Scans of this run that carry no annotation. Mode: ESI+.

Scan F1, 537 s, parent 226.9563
{"peaks": [[90.9808, 100], [91.9817, 7], [111.1208, 5], [117.9850, 16], [155.9791, 5], [156.0280, 6], [158.9731, 22], [159.0978, 4], [161.9719, 12], [184.9881, 13], [202.1126, 4], [225.1386, 4]]}

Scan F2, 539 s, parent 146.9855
{"peaks": [[121.9720, 12], [123.0290, 3], [123.9672, 100], [124.9665, 2], [125.0548, 3], [133.9611, 10]]}

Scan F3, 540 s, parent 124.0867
{"peaks": [[82.0753, 1], [84.0589, 1], [107.0600, 1], [115.9686, 1], [124.0905, 100]]}

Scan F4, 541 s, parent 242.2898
{"peaks": [[85.1049, 100], [100.1253, 41], [107.9796, 55], [120.0633, 39], [126.0315, 32], [172.1119, 33], [184.8915, 29], [195.9759, 38], [227.2066, 25]]}

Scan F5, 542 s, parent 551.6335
{"peaks": [[87.0461, 7], [90.9785, 23], [139.1195, 6], [184.8946, 9], [190.9082, 8], [216.8555, 7], [216.9265, 13], [226.9101, 7], [254.8768, 7], [255.2280, 7], [284.8123, 10], [291.1598, 7], [298.3506, 18], [317.9909, 8], [325.8100, 7], [353.7991, 7], [369.7973, 6], [372.8900, 9], [402.1208, 6], [438.7711, 11], [480.0081, 6], [518.3135, 10], [525.1674, 7], [534.5946, 7], [539.6572, 11], [548.6483, 7], [549.8228, 7], [551.6309, 100]]}

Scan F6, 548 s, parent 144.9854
{"peaks": [[116.9744, 2], [121.9698, 100], [123.9690, 3], [131.9630, 11], [144.9854, 36]]}

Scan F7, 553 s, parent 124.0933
{"peaks": [[83.0637, 1], [84.0607, 1], [124.0906, 100]]}

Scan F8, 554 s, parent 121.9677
{"peaks": [[95.0549, 10], [121.9700, 100]]}

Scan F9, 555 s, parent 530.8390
{"peaks": [[90.9801, 24], [158.9661, 23], [184.8798, 4], [190.9237, 4], [192.8965, 5], [192.9438, 5], [224.2283, 4], [226.9204, 14], [226.9524, 100], [227.0239, 5], [228.9425, 4], [249.1148, 12], [261.1397, 4], [262.2192, 5], [284.8037, 5], [294.0535, 5], [327.8584, 7], [346.7839, 7], [366.9897, 5], [394.9340, 5], [397.3659, 4], [418.7577, 6], [462.9220, 5], [473.0947, 4], [485.3689, 5], [486.2807, 4], [510.9647, 5], [513.9862, 6]]}

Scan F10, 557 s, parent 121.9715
{"peaks": [[81.0493, 6], [92.9084, 10], [106.0681, 7], [121.9709, 100]]}

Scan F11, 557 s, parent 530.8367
{"peaks": [[90.9826, 34], [101.0765, 7], [107.9678, 5], [158.9699, 16], [175.0720, 4], [184.8986, 13], [191.9117, 7], [192.9118, 6], [196.8688, 4], [226.9509, 100], [228.9377, 4], [272.2578, 4], [303.8801, 5], [318.1701, 5], [326.9769, 5], [332.9675, 5], [362.9273, 7], [369.0069, 6], [369.3527, 4], [389.2149, 4], [395.8184, 5], [418.8105, 4], [447.1284, 7], [493.4909, 7], [528.3785, 4], [529.2654, 4]]}

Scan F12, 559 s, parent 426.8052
{"peaks": [[90.9820, 100], [109.1051, 12], [120.9916, 8], [138.1433, 10], [158.9644, 14], [162.9114, 13], [165.0988, 11], [177.0921, 8], [184.8894, 30], [191.0193, 8], [200.2127, 8], [203.1798, 7], [204.0282, 9], [205.1257, 7], [208.9117, 6], [226.9544, 6], [256.9554, 9], [258.7654, 7], [259.1328, 7], [319.1491, 7], [346.7923, 6], [378.2081, 7], [380.8822, 6], [387.1740, 7], [395.2127, 9], [424.3116, 7], [425.2246, 6], [425.2832, 6]]}

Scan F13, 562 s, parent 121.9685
{"peaks": [[83.0684, 8], [121.9703, 100]]}

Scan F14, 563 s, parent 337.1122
{"peaks": [[97.1073, 100], [190.9011, 76], [220.1397, 52], [293.1268, 61], [294.9846, 55]]}

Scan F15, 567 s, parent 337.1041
{"peaks": [[132.9921, 3], [139.0401, 2], [151.0729, 1], [151.1500, 1], [158.9570, 2], [226.9514, 3], [241.0884, 2], [249.1485, 3], [266.9816, 3], [268.1036, 3], [270.9570, 2], [270.9817, 2], [277.0863, 2], [299.1900, 1], [333.8381, 2], [335.1131, 1], [335.1886, 5], [335.2203, 12], [335.2785, 1], [337.1043, 100]]}

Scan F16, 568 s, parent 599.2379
{"peaks": [[146.9152, 34], [147.9149, 12], [162.1153, 14], [162.9094, 100], [164.9217, 26], [184.8939, 51], [195.9695, 17], [230.7721, 14], [230.9014, 47], [231.8943, 18], [232.9110, 47], [233.9117, 14], [260.9624, 14], [273.1352, 12], [300.2961, 22], [319.2222, 18], [331.2592, 21], [352.0210, 16], [394.2910, 14], [531.2454, 16], [532.0436, 16], [532.2628, 15], [549.2680, 42], [550.2570, 17], [551.2516, 13], [596.8792, 32], [597.3105, 31], [599.2438, 30]]}

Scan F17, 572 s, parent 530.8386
{"peaks": [[90.9811, 29], [123.0460, 4], [158.9169, 5], [158.9642, 15], [159.9749, 4], [164.0006, 4], [175.0022, 6], [184.8933, 4], [214.0588, 3], [214.1266, 3], [218.9075, 4], [220.8925, 3], [224.9421, 4], [226.9529, 100], [227.9536, 10], [228.9607, 3], [251.1216, 5], [282.8177, 4], [296.8589, 3], [296.9744, 3], [326.8966, 4], [328.8909, 3], [347.0926, 6], [355.2540, 4], [396.9212, 6], [409.0404, 3], [418.7952, 4], [482.7583, 5]]}

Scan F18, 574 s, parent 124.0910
{"peaks": [[82.9031, 1], [83.0647, 1], [107.0646, 2], [115.9682, 1], [116.9783, 1], [124.0908, 100]]}

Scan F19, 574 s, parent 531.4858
{"peaks": [[90.9827, 20], [91.9844, 3], [158.9671, 23], [162.0179, 2], [168.9914, 3], [200.8606, 3], [200.9504, 3], [226.9531, 100], [227.9656, 5], [251.1613, 3], [267.7368, 2], [282.8859, 3], [298.9274, 3], [298.9788, 3], [299.1035, 3], [333.2506, 4], [336.9204, 2], [344.7933, 2], [362.9261, 7], [363.1224, 2], [363.9222, 3], [365.1196, 3], [401.1302, 3], [420.7881, 2], [459.2408, 4], [470.1412, 3], [528.4478, 3], [531.4889, 81]]}

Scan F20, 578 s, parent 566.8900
{"peaks": [[90.9807, 44], [112.1205, 8], [123.9942, 8], [128.9522, 8], [135.0056, 15], [158.9686, 50], [159.9582, 10], [161.0248, 8], [184.9005, 8], [226.9533, 100], [243.8609, 11], [254.8832, 9], [282.2793, 14], [294.9406, 7], [300.2447, 9], [300.8356, 8], [305.2097, 8], [310.3155, 21], [312.3297, 8], [341.0863, 8], [362.9258, 44], [363.9201, 11], [400.2030, 7], [430.9191, 12], [453.0966, 9], [549.2204, 8], [564.5131, 7], [564.6081, 7]]}

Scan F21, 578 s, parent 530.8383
{"peaks": [[90.9818, 22], [135.0079, 2], [158.9651, 15], [160.9791, 3], [184.9865, 3], [190.0192, 2], [190.9104, 2], [200.9544, 2], [226.9528, 100], [259.0105, 2], [270.9706, 2], [362.9349, 3], [418.8026, 2], [460.9300, 3], [528.9868, 2]]}

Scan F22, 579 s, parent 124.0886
{"peaks": [[83.0651, 1], [84.0605, 1], [84.0863, 1], [124.0904, 100]]}

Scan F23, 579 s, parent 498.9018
{"peaks": [[80.9546, 6], [90.9805, 25], [91.0026, 8], [101.0746, 9], [117.9629, 6], [141.9881, 5], [158.9657, 48], [226.9050, 11], [226.9522, 100], [252.8801, 14], [254.8286, 6], [268.8184, 9], [273.1880, 8], [284.8157, 5], [294.9438, 18], [300.1484, 6], [361.2446, 10], [377.1739, 6], [386.9364, 5], [431.9649, 5], [450.9831, 9], [453.0354, 5], [454.2527, 6], [471.7860, 5], [496.3075, 11], [496.8322, 10]]}

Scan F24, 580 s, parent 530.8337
{"peaks": [[90.9819, 28], [133.9811, 4], [158.9655, 23], [190.9829, 3], [191.8957, 4], [196.0705, 3], [226.8847, 3], [226.9542, 100], [229.0097, 3], [235.9695, 2], [255.0650, 3], [259.0051, 2], [269.0003, 3], [272.2788, 3], [305.0032, 4], [316.8107, 3], [325.2079, 3], [325.7956, 3], [328.8819, 2], [329.0762, 5], [362.9322, 5], [383.0652, 2], [448.0089, 4], [457.2436, 4], [461.0641, 3], [488.8491, 3], [488.9209, 3], [528.3922, 3]]}

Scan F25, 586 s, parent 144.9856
{"peaks": [[103.9605, 2], [121.9700, 100], [123.9670, 6], [131.9646, 18], [144.9852, 37]]}

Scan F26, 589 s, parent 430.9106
{"peaks": [[80.9532, 3], [90.9820, 21], [97.0159, 3], [115.0779, 3], [149.0747, 3], [152.0020, 2], [157.9784, 2], [158.9672, 39], [159.9695, 4], [184.8916, 3], [222.9692, 2], [226.9535, 100], [243.0677, 3], [245.0766, 2], [250.8853, 3], [294.9398, 2], [294.9814, 2], [295.0069, 2], [361.0059, 2], [362.8959, 4], [362.9321, 5], [415.2030, 3], [428.2843, 2], [428.3117, 3], [428.3827, 2], [429.2742, 4], [429.3014, 4], [429.4027, 4]]}

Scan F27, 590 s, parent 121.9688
{"peaks": [[77.9577, 8], [121.9703, 100]]}

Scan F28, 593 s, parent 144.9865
{"peaks": [[103.9586, 3], [121.9701, 100], [123.9676, 6], [131.9646, 13], [144.9839, 16]]}

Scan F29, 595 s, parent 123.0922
{"peaks": [[81.0730, 7], [83.0680, 6], [94.9170, 6], [96.0585, 5], [123.0954, 100]]}

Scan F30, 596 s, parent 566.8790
{"peaks": [[90.9825, 44], [95.0862, 8], [158.9665, 37], [163.0072, 9], [205.0819, 7], [225.0360, 10], [226.9542, 100], [227.9651, 10], [264.2404, 13], [266.9813, 8], [288.1013, 7], [294.9377, 17], [300.2878, 17], [307.0327, 7], [309.3313, 7], [310.3046, 7], [311.3136, 10], [313.2991, 7], [316.9563, 7], [362.9197, 14], [428.9631, 8], [430.8041, 12], [430.9130, 39], [498.9008, 13], [500.9460, 9], [564.3994, 7], [564.5067, 7], [565.2881, 10]]}

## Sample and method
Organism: Homo sapiens
Instrument: impact
Preparation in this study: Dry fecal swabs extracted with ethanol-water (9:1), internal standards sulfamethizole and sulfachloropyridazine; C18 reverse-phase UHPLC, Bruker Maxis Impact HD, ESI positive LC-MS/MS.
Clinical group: healthy
Time: day 6
Extract: ethanol-water (9:1)
Method: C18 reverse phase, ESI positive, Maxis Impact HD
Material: feces
Data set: Malawi Legume Study
